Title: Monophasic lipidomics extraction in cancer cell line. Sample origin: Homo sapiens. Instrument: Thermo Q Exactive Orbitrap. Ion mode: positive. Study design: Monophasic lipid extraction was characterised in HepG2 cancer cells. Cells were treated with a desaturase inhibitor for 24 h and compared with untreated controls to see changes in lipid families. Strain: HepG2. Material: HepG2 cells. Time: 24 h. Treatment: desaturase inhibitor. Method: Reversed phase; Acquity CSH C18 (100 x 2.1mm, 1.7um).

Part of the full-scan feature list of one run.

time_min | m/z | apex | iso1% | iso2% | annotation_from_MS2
8.15 | 720.5544 | 4.0e8 | 44 | 11 | C39H79NO8P+
8.15 | 880.5901 | 4.0e7 | 57 | 17 | PI 36:2, C45H83O13P [M+NH4]+
8.15 | 603.5346 | 1.4e7 | 41 | 9 | C39H71O4+
8.15 | 863.5639 | 8.6e6 | 62 | 17 |
8.15 | 778.5365 | 7.8e6 | 49 | - | C44H77NO8P+
8.17 | 796.5833 | 5.5e7 | 51 | 14 | C45H83NO8P+
8.19 | 766.5376 | 5.4e8 | 48 | 13 | PE 38:5, C43H76NO8P [M+H]+
8.19 | 834.5997 | 6.2e7 | 51 | 15 |
8.20 | 808.5837 | 1.2e8 | 49 | - |
8.22 | 788.5439 | 3.3e7 | 47 | - | PS 36:2, C42H78NO10P [M+H]+
8.22 | 792.5515 | 2.3e7 | 48 | - | C43H80NNaO8P+
8.22 | 716.5563 | 6.8e6 | 43 | - |
8.24 | 784.5843 | 1.3e9 | 50 | 14 |
8.24 | 906.6060 | 4.8e7 | 53 | 16 | PI 38:3, C47H85O13P [M+NH4]+
8.24 | 860.6149 | 1.5e7 | 59 | 19 |
8.24 | 930.6063 | 1.4e7 | 60 | - | PI 40:5, C49H85O13P [M+NH4]+
8.24 | 889.5795 | 9.2e6 | 52 | 16 |
8.25 | 806.5662 | 8.3e6 | 58 | - |
8.27 | 746.5700 | 1.3e9 | 46 | 12 | C41H81NO8P+
8.27 | 800.5423 | 7.8e6 | 44 | 15 | PS 37:3, C43H78NO10P [M+H]+
8.29 | 716.5233 | 1.9e8 | 44 | 11 | C39H75NO8P+
8.29 | 629.5501 | 1.2e7 | 48 | 12 |
8.29 | 719.6073 | 8.1e6 | 39 | - | SM 35:0;O2, C40H83N2O6P [M+H]+
8.31 | 880.5901 | 9.5e6 | - | - | PI 36:2, C45H83O13P [M+NH4]+
8.32 | 1194.8179 | 1.6e7 | 88 | 33 |
8.32 | 778.5380 | 1.4e7 | 49 | - | C44H77NO8P+
8.32 | 797.5867 | 1.1e7 | - | - |
8.34 | 810.5996 | 3.1e8 | 53 | 15 |
8.34 | 728.5233 | 3.3e7 | 48 | 12 |
8.34 | 778.5947 | 2.2e7 | 42 | 14 |
8.36 | 772.5849 | 4.9e8 | 48 | 13 | C43H82NO8P [M+H]+
8.36 | 742.5390 | 2.0e8 | 45 | 12 | C41H77NO8P+
8.36 | 702.5881 | 9.4e6 | 44 | 11 | HexCer 34:0;O2, C40H79NO8 [M+H]+
8.36 | 764.5201 | 7.0e6 | 45 | - | C41H76NNaO8P+
8.38 | 822.5990 | 8.7e6 | 59 | 18 | C47H85NO8P+
8.38 | 718.5745 | 6.3e6 | 47 | 9 | C40H80NO7P [M+H]+
8.41 | 838.5581 | 2.4e7 | 45 | 14 |
8.41 | 906.6508 | 7.5e6 | 56 | 20 |
8.43 | 766.5379 | 1.1e8 | 49 | - | PE 38:5, C43H76NO8P [M+H]+
8.43 | 814.5584 | 4.3e7 | 50 | 15 |
8.43 | 754.5382 | 4.3e7 | 47 | 13 |
8.47 | 719.6069 | 1.4e7 | 45 | 11 | C40H83N2O6P [M+H]+
8.48 | 734.5701 | 1.1e8 | 44 | 12 |
8.52 | 798.5993 | 4.5e7 | 53 | 14 |
8.52 | 911.5611 | 1.5e7 | 58 | 16 | C47H85NaO13P+
8.52 | 932.6223 | 8.5e6 | 59 | 24 | PI 40:4, C49H87O13P [M+NH4]+
8.54 | 906.6060 | 3.6e8 | 53 | 16 | PI 38:3, C47H85O13P [M+NH4]+
8.54 | 629.5503 | 9.9e7 | 44 | 11 |
8.54 | 889.5798 | 7.4e7 | 53 | 16 |
8.54 | 704.5229 | 2.2e7 | 40 | - |
8.54 | 784.5851 | 1.8e9 | 50 | 13 |
8.54 | 834.5998 | 2.5e8 | 55 | 19 |
8.54 | 806.5664 | 8.7e6 | 50 | 16 |
8.56 | 792.5520 | 1.5e7 | 45 | - | PE 40:6, C45H78NO8P [M+H]+
8.56 | 860.6151 | 1.5e7 | 52 | - |
8.58 | 754.5374 | 2.9e7 | 50 | - |
8.60 | 731.6069 | 5.4e8 | 46 | 12 | C41H84N2O6P+
8.60 | 810.5996 | 3.0e8 | 53 | 15 |
8.60 | 768.5533 | 5.9e7 | 48 | 14 |
8.60 | 894.6057 | 7.4e6 | 58 | 17 | PI 37:2, C46H85O13P [M+NH4]+
8.62 | 730.5396 | 2.4e7 | 46 | - | C40H77NO8P+
8.64 | 734.5699 | 2.9e9 | 45 | 12 |
8.64 | 756.5496 | 2.0e7 | 49 | - |
8.64 | 837.6169 | 1.8e7 | 27 | 7 |
8.64 | 890.6539 | 8.8e6 | 65 | 16 | C48H91NO13 [M+H]+
8.64 | 780.5510 | 7.2e6 | 52 | - | C44H79NO8P+
8.65 | 882.6064 | 2.9e7 | 49 | 15 | C45H85O13P [M+NH4]+
8.65 | 605.5510 | 9.3e6 | 46 | 9 | C39H74O5 [M+H-H2O]+
8.67 | 865.5791 | 7.3e6 | 55 | 17 | C45H86O13P+
8.69 | 782.5646 | 2.2e7 | 40 | - |
8.69 | 862.6332 | 7.7e6 | 55 | 22 | C50H88NO8P [M+H]+
8.69 | 840.5771 | 6.2e6 | 48 | - |
8.72 | 814.5579 | 4.7e7 | 48 | 14 |
8.73 | 760.5855 | 6.9e9 | 47 | 13 |
8.74 | 757.6241 | 1.6e7 | 50 | 15 |
8.74 | 920.6233 | 6.9e6 | 48 | - |
8.76 | 761.1218 | 6.3e6 | 46 | - |
8.80 | 792.5522 | 3.1e8 | 51 | 13 | PE 40:6, C45H78NO8P [M+H]+
8.80 | 810.5989 | 1.7e8 | 54 | - |
8.82 | 786.6003 | 3.1e9 | 49 | 13 | C44H85NO8P+
8.82 | 742.5393 | 2.8e8 | 47 | 12 | PE 36:3, C41H76NO8P [M+H]+
8.82 | 836.6152 | 4.6e7 | 53 | 17 |
8.82 | 818.5699 | 7.9e6 | 58 | - | C47H81NO8P+
8.84 | 538.5195 | 4.6e7 | 39 | 8 | Cer 34:1;O2, C34H67NO3 [M+H]+
8.84 | 908.6212 | 2.9e7 | 51 | 19 | PI 38:2, C47H87O13P [M+NH4]+
8.84 | 520.5087 | 2.6e7 | 38 | 8 | Cer 34:1;O2, C34H67NO3 [M+H-H2O]+
8.84 | 808.5811 | 1.5e7 | 53 | - |
8.84 | 631.5657 | 8.9e6 | 47 | - | C41H75O4+
8.84 | 891.5936 | 7.1e6 | 52 | - |
8.87 | 862.6324 | 7.7e6 | 53 | - |
8.89 | 768.5539 | 3.2e8 | 48 | 13 |
8.89 | 794.5926 | 7.1e6 | 50 | - | PG 36:1, C42H81O10P [M+NH4]+
8.91 | 790.5589 | 3.0e7 | 46 | - |
8.91 | 692.5228 | 2.2e7 | 41 | 11 | C37H75NO8P+
8.91 | 745.6233 | 1.7e7 | 48 | 11 | C42H85N2O6P [M+H]+
8.92 | 748.5860 | 4.2e8 | 46 | 13 | C41H82NO8P [M+H]+
8.92 | 605.5507 | 1.1e7 | 44 | 9 | C39H73O4+
8.92 | 865.5787 | 6.6e6 | 57 | 22 |
8.94 | 882.6062 | 2.2e7 | 53 | 16 | C45H85O13P [M+NH4]+
8.96 | 733.6225 | 1.3e8 | 46 | 12 | C41H85N2O6P [M+H]+
8.97 | 756.5554 | 6.0e6 | 50 | - | C42H79NO8P+
8.99 | 728.6038 | 1.6e7 | 47 | 10 | HexCer 36:1;O2, C42H81NO8 [M+H]+
8.99 | 740.5201 | 8.5e6 | 42 | - | C39H76NO8P [M+Na]+
9.01 | 718.5387 | 3.2e8 | 44 | 11 | C39H77NO8P+
9.03 | 798.5993 | 5.8e7 | 52 | - | C45H85NO8P+
9.03 | 908.6217 | 3.9e7 | 54 | 15 | PI 38:2, C47H87O13P [M+NH4]+
9.03 | 631.5661 | 1.2e7 | 44 | 12 |
9.03 | 891.5950 | 8.0e6 | 62 | 15 |
9.06 | 768.5542 | 9.3e8 | 48 | 13 |
9.06 | 824.6150 | 1.0e7 | 51 | 16 | C47H86NO8P [M+H]+
9.06 | 790.5337 | 9.0e6 | 49 | 19 |
9.06 | 627.5349 | 8.0e6 | 38 | 12 |
9.08 | 744.5550 | 2.7e8 | 47 | 13 |
9.08 | 794.5679 | 6.4e7 | 49 | 15 | PE 40:5, C45H80NO8P [M+H]+
9.08 | 718.5738 | 8.8e6 | 44 | - |
9.08 | 771.6373 | 7.2e6 | 51 | 13 |
9.09 | 745.6222 | 5.4e7 | 47 | 12 |
9.09 | 663.4538 | 1.5e7 | 49 | 10 |
9.09 | 680.4805 | 9.9e6 | 48 | 12 |
9.11 | 748.5858 | 1.3e8 | 47 | 12 | C41H82NO8P [M+H]+
9.11 | 750.5590 | 1.8e7 | 53 | 16 |
9.11 | 862.6313 | 1.2e7 | 55 | 17 |
9.11 | 764.5746 | 1.1e7 | 52 | 16 |
9.15 | 836.6151 | 2.2e7 | 55 | - |
9.15 | 744.5896 | 1.6e7 | 44 | - |
9.17 | 934.6376 | 1.0e7 | 53 | 17 | PI 40:3, C49H89O13P [M+NH4]+
9.18 | 812.6155 | 3.2e8 | 52 | 15 |
9.18 | 540.5351 | 4.2e7 | 36 | 7 |
9.20 | 774.6009 | 4.8e8 | 48 | 13 |
9.20 | 838.6305 | 2.7e7 | 53 | 15 |
9.20 | 720.5906 | 6.4e6 | 50 | 13 |
9.20 | 1068.6856 | 6.2e6 | 59 | 24 |
9.22 | 766.5362 | 8.4e6 | 48 | - |
9.24 | 800.6158 | 1.4e8 | 51 | 14 |
9.25 | 762.6010 | 7.9e7 | 45 | 11 | C42H84NO8P [M+H]+
9.27 | 756.5547 | 5.5e7 | 46 | 13 | PE 37:3, C42H78NO8P [M+H]+
9.27 | 746.6066 | 2.0e7 | 43 | 9 |
9.27 | 732.5550 | 1.2e7 | 45 | - |
9.32 | 730.6207 | 6.3e6 | 44 | 13 |
9.34 | 552.5357 | 7.4e6 | 39 | 8 | Cer 35:1;O2, C35H69NO3 [M+H]+
9.35 | 658.5414 | 1.7e7 | 47 | 11 | DG 38:6, C41H68O5 [M+NH4]+
9.35 | 820.5850 | 6.2e6 | 52 | - | C47H83NO8P+
9.39 | 794.5698 | 1.3e7 | 50 | - | PE 40:5, C45H80NO8P [M+H]+
9.42 | 770.5701 | 4.1e7 | 50 | 13 | PE 38:3, C43H80NO8P [M+H]+
9.46 | 812.6167 | 4.3e8 | 52 | 15 |
9.46 | 838.6306 | 3.3e7 | 52 | 15 |
9.46 | 732.5546 | 2.0e7 | 45 | - |
9.46 | 834.5971 | 7.6e6 | 49 | 14 |
9.51 | 864.6463 | 8.6e6 | 54 | 16 |
9.53 | 785.6521 | 8.5e7 | 50 | 14 |
9.55 | 762.6012 | 1.2e9 | 47 | 13 |
9.55 | 784.5816 | 2.1e7 | 48 | - | C42H84NNaO8P+
9.55 | 523.4721 | 8.1e6 | 36 | 8 |
9.55 | 882.5593 | 7.3e6 | 44 | 15 |
9.56 | 759.6384 | 2.5e8 | 50 | 13 | C43H88N2O6P+
9.56 | 558.5093 | 1.5e7 | 38 | 8 | DG 30:0, C33H64O5 [M+NH4]+
9.56 | 918.6859 | 1.0e7 | 56 | 17 | C50H95NO13 [M+H]+
9.61 | 788.5560 | 7.4e6 | 61 | - |
9.62 | 810.5964 | 3.3e7 | 48 | - |
9.62 | 908.5735 | 9.4e6 | 54 | 14 |
9.63 | 788.6164 | 2.4e9 | 50 | 13 | C44H87NO8P+
9.63 | 814.6306 | 2.6e8 | 53 | 15 | C46H88NO8P [M+H]+
9.63 | 584.5250 | 2.1e7 | 36 | 8 | DG 32:1, C35H66O5 [M+NH4]+
9.65 | 811.6669 | 4.8e7 | 52 | 14 | C47H92N2O6P+
9.69 | 785.6535 | 8.3e7 | 51 | 14 |
9.71 | 770.5707 | 5.0e8 | 48 | 13 | PE 38:3, C43H80NO8P [M+H]+
9.71 | 796.5838 | 1.2e7 | 50 | 16 |
9.72 | 792.5505 | 1.9e7 | 50 | 13 | C43H80NNaO8P+
9.76 | 840.6469 | 1.6e7 | 56 | 16 |
9.78 | 589.4805 | 6.5e6 | 42 | 9 |
9.79 | 566.5512 | 6.7e7 | 40 | 9 | Cer 36:1;O2, C36H71NO3 [M+H]+
9.79 | 588.5329 | 6.3e6 | 40 | 9 |
9.81 | 548.5406 | 3.1e7 | 40 | 8 | C36H70NO2+
9.81 | 720.5545 | 1.4e7 | 45 | 11 | PE 34:0, C39H78NO8P [M+H]+
9.81 | 653.6559 | 1.3e7 | 49 | 11 |
9.82 | 776.6170 | 4.0e7 | 49 | - | C43H87NO8P+
9.84 | 615.4961 | 7.4e6 | 39 | 10 |
9.84 | 610.5410 | 2.7e7 | 41 | 9 |
9.86 | 787.6689 | 2.7e7 | 40 | 12 |
9.86 | 802.6316 | 2.6e7 | 51 | 15 |
9.88 | 746.5706 | 1.7e8 | 45 | 12 |
9.88 | 761.6533 | 6.0e7 | 48 | 12 |
9.88 | 768.5518 | 1.5e7 | 48 | - |
9.88 | 772.5855 | 1.3e7 | 49 | 15 |
9.90 | 756.6353 | 2.5e7 | 49 | 13 | HexCer 38:1;O2, C44H85NO8 [M+H]+
9.90 | 636.5567 | 1.2e7 | 46 | 9 | DG 36:3, C39H70O5 [M+NH4]+
9.90 | 778.6210 | 6.7e6 | 46 | 12 |
9.92 | 592.5670 | 1.2e7 | 41 | 9 |
9.92 | 822.6003 | 6.1e6 | 50 | 20 | C47H85NO8P+
9.93 | 796.5857 | 7.4e6 | 54 | - | C45H83NO8P+
9.96 | 799.6694 | 7.3e7 | 53 | 15 | C46H92N2O6P+
10.01 | 773.6546 | 5.2e7 | 52 | 14 | C44H90N2O6P+
10.12 | 568.5676 | 4.5e7 | 41 | 8 | Cer 36:0;O2, C36H73NO3 [M+H]+
10.17 | 988.7316 | 1.2e7 | 62 | 20 |
10.17 | 1010.7131 | 8.6e6 | 61 | 21 |
10.29 | 801.6862 | 6.3e6 | 55 | - |
10.36 | 972.7345 | 5.9e6 | 60 | 20 | C54H101NO13 [M+H]+
10.39 | 813.6845 | 5.5e8 | 53 | 15 | C47H94N2O6P+
10.39 | 835.6648 | 1.7e7 | 54 | 15 | C47H93N2NaO6P+
10.40 | 790.6330 | 5.7e7 | 48 | 13 | C44H89NO8P+
